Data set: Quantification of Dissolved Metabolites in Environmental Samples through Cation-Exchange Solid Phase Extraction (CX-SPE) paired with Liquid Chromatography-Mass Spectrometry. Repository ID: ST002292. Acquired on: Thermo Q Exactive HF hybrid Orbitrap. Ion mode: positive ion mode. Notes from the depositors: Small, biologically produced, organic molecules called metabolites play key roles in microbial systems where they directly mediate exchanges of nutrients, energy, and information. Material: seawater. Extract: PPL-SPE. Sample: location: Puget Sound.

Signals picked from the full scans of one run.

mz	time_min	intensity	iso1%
144.927	3.49	1.8e4	-
124.039	3.51	7.6e4	-
405.053	3.51	6.8e4	-
475.297	3.51	3.6e4	-
150.055	3.51	3.4e4	-
295.129	3.51	2.4e4	-
708.511	3.51	2.3e4	-
94.046	3.51	2.3e4	-
148.112	3.51	1.7e4	-
150.077	3.52	2.9e4	-
105.070	3.52	2.6e4	-
680.994	3.52	2.5e4	-
145.076	3.52	1.8e4	-
330.154	3.52	1.7e4	-
97.084	3.54	3.7e4	-
121.029	3.54	2.1e4	-
178.986	3.54	1.9e4	-
252.048	3.54	1.8e4	-
154.077	3.56	1.4e5	-
168.065	3.56	4.3e4	-
410.374	3.56	2.5e4	-
164.107	3.56	2.1e4	-
156.138	3.56	1.9e4	-
108.056	3.56	1.8e4	-
125.079	3.57	6.3e4	-
86.097	3.57	3.4e4	-
355.102	3.57	2.7e4	-
216.096	3.57	2.3e4	-
180.113	3.57	2.1e4	-
194.129	3.57	1.8e4	-
141.113	3.57	1.7e4	-
239.102	3.57	1.6e4	-
479.118	3.60	1.0e5	-
216.124	3.60	2.7e4	-
398.125	3.60	2.6e4	-
217.118	3.60	2.4e4	-
154.061	3.60	2.4e4	-
493.326	3.60	2.2e4	-
506.039	3.60	1.9e4	-
164.070	3.60	1.9e4	-
170.100	3.62	1.3e5	-
137.071	3.62	2.5e4	-
140.107	3.62	2.2e4	-
172.152	3.62	2.1e4	-
295.165	3.62	2.0e4	-
190.097	3.62	1.7e4	-
219.134	3.63	2.7e4	-
261.144	3.63	2.6e4	-
217.107	3.63	2.5e4	-
439.210	3.63	1.8e4	-
506.205	3.63	1.7e4	-
224.100	3.65	2.8e4	-
316.175	3.65	2.6e4	-
227.183	3.65	2.1e4	-
220.169	3.65	1.8e4	-
100.051	3.66	2.2e4	-
164.093	3.66	2.0e4	-
354.336	3.66	1.9e4	-
177.113	3.66	1.9e4	-
111.081	3.66	1.8e4	-
250.107	3.66	1.6e4	-
154.080	3.68	1.3e5	-
474.269	3.68	5.1e4	-
246.054	3.68	3.8e4	-
192.114	3.68	2.1e4	-
251.985	3.68	2.1e4	-
293.149	3.68	2.0e4	-
185.092	3.68	1.7e4	-
172.091	3.70	1.7e5	-
680.994	3.70	1.8e4	-
436.342	3.70	1.7e4	-
170.081	3.71	5.2e4	-
174.106	3.71	2.7e4	-
173.100	3.73	8.7e4	-
152.070	3.73	4.7e4	-
180.159	3.73	2.2e4	-
91.042	3.73	2.1e4	-
238.107	3.73	1.8e4	-
254.160	3.74	8.7e4	-
226.128	3.74	4.4e4	-
354.051	3.74	2.1e4	-
291.134	3.74	1.9e4	-
216.095	3.74	1.6e4	-
209.102	3.76	1.3e5	-
368.041	3.76	3.3e4	-
235.108	3.76	2.3e4	-
276.108	3.76	2.1e4	-
279.134	3.76	2.0e4	-
297.144	3.76	2.0e4	-
366.211	3.76	1.9e4	-
180.088	3.78	1.7e5	-
238.141	3.78	3.6e4	-
195.088	3.78	2.8e4	-
126.055	3.78	2.5e4	-
251.102	3.78	2.5e4	-
241.118	3.78	2.4e4	-
267.134	3.78	2.1e4	-
114.055	3.78	1.9e4	-
269.113	3.78	1.8e4	-
374.181	3.78	1.6e4	-
156.954	3.79	2.6e4	-
265.118	3.79	2.4e4	-
196.097	3.81	3.2e4	-
145.097	3.81	2.8e4	-
411.260	3.81	2.5e4	-
256.263	3.81	2.0e4	-
325.139	3.81	2.0e4	-
145.076	3.81	1.9e4	-
329.170	3.81	1.8e4	-
302.138	3.81	1.8e4	-
153.066	3.82	4.1e4	-
178.072	3.82	3.2e4	-
61.048	3.82	2.0e4	-
371.327	3.82	1.8e4	-
200.128	3.84	2.5e4	-
245.078	3.84	2.0e4	-
310.310	3.85	2.3e4	-
210.076	3.85	2.3e4	-
280.120	3.85	2.0e4	-
258.243	3.85	1.9e4	-
283.165	3.85	1.9e4	-
110.097	3.87	8.1e4	-
208.170	3.87	2.9e4	-
214.180	3.87	2.5e4	-
146.060	3.87	2.3e4	-
149.060	3.87	2.2e4	-
167.118	3.87	1.8e4	-
164.082	3.87	1.7e4	-
107.086	3.87	1.6e4	-
110.060	3.89	1.4e5	-
132.102	3.89	9.0e4	-
116.071	3.89	8.4e4	-
244.264	3.89	3.3e4	-
170.045	3.89	2.5e4	-
196.133	3.89	2.1e4	-
330.154	3.89	1.9e4	-
155.081	3.89	1.7e4	-
183.113	3.89	1.7e4	-
166.123	3.90	1.8e5	-
173.092	3.90	4.2e4	-
121.065	3.90	4.0e4	-
220.133	3.90	3.4e4	-
189.123	3.90	2.9e4	-
224.092	3.90	2.8e4	-
200.164	3.90	2.8e4	-
186.149	3.90	2.5e4	-
119.086	3.90	2.2e4	-
151.032	3.90	2.2e4	-
218.211	3.90	2.1e4	-
207.113	3.90	2.0e4	-
258.279	3.90	1.9e4	-
230.248	3.92	1.2e5	-
315.300	3.92	5.0e4	-
336.326	3.92	4.6e4	-
98.097	3.92	3.9e4	-
140.107	3.92	2.5e4	-
182.118	3.92	2.5e4	-
184.133	3.92	2.3e4	-
143.118	3.92	2.1e4	-
100.040	3.92	1.9e4	-
227.102	3.92	1.8e4	-
352.321	3.92	1.8e4	-
297.181	3.93	5.5e4	-
370.186	3.93	2.9e4	-
154.123	3.93	1.7e4	-
87.092	3.95	1.0e5	-
388.196	3.95	2.6e4	-
318.155	3.95	2.0e4	-
84.081	3.96	3.5e4	-
144.081	3.96	3.2e4	-
97.051	3.96	2.7e4	-
108.056	3.96	2.3e4	-
108.045	3.96	2.3e4	-
108.081	3.96	1.9e4	-
152.107	3.96	1.7e4	-
310.045	3.98	1.2e5	-
112.062	3.98	8.3e4	-
66.035	3.98	7.6e4	-
96.056	3.98	6.9e4	-
120.056	3.98	4.7e4	-
188.038	3.98	2.9e4	-
283.129	3.98	2.5e4	-
282.030	4.00	7.8e4	-
158.118	4.00	2.3e4	-
131.082	4.00	1.8e4	-
222.113	4.01	2.5e4	-
371.229	4.01	2.3e4	-
85.040	4.01	2.2e4	-
251.985	4.01	2.1e4	-
234.185	4.01	2.1e4	-
183.077	4.01	2.1e4	-
410.374	4.03	2.5e4	-
135.067	4.03	2.1e4	-
190.123	4.04	8.7e4	-
540.535	4.04	3.2e4	-
158.096	4.04	2.7e4	-
299.160	4.04	2.7e4	-
137.071	4.04	2.3e4	-
235.108	4.04	2.1e4	-
536.165	4.04	1.8e4	-
